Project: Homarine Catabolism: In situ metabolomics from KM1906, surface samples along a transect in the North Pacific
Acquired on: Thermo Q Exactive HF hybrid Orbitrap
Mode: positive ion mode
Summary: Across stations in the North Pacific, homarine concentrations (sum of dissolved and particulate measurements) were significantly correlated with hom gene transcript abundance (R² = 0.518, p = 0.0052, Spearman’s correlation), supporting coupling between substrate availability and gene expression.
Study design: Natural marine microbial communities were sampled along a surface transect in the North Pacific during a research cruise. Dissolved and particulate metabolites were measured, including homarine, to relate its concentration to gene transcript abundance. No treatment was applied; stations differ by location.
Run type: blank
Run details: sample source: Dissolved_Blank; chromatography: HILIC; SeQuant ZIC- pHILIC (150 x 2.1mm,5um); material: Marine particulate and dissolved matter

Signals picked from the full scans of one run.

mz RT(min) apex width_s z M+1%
104.037 1.11 1.7e4 19 - -
243.207 1.12 2.5e4 80 - -
287.121 1.12 1.8e4 25 - -
183.102 1.12 1.4e4 22 - -
213.064 1.12 1.4e4 11 - -
97.040 1.15 5.7e4 24 - -
96.056 1.15 5.0e4 12 - -
85.051 1.15 4.9e4 10 - -
69.045 1.15 4.7e4 14 - -
111.056 1.15 4.5e4 24 - -
107.061 1.15 4.1e4 14 - -
120.056 1.15 3.7e4 17 - -
123.056 1.15 3.7e4 17 - -
106.066 1.15 3.5e4 8 - -
113.046 1.15 3.1e4 4 - -
137.057 1.15 3.1e4 6 - -
84.056 1.15 3.0e4 18 - -
110.072 1.15 2.9e4 28 - -
170.154 1.15 2.3e4 26 - -
125.082 1.15 2.3e4 27 - -
478.865 1.15 2.2e4 31 - -
134.097 1.15 2.0e4 39 - -
172.170 1.15 1.8e4 5 - -
268.155 1.15 1.8e4 22 - -
263.042 1.15 1.7e4 51 - -
121.051 1.15 1.5e4 13 - -
120.081 1.17 2.5e4 13 - -
126.078 1.17 2.1e4 5 - -
159.022 1.17 1.8e4 13 - -
139.050 1.17 1.5e4 6 - -
153.077 1.18 2.3e4 29 - -
108.045 1.18 1.7e4 42 - -
100.040 1.18 1.7e4 55 - -
367.296 1.20 1.7e4 6 - -
318.300 1.20 1.7e4 48 - -
261.143 1.20 1.5e4 20 - -
169.086 1.20 1.4e4 16 - -
243.055 1.22 3.7e4 78 - -
399.891 1.22 2.1e4 35 - -
227.320 1.22 2.0e4 15 - -
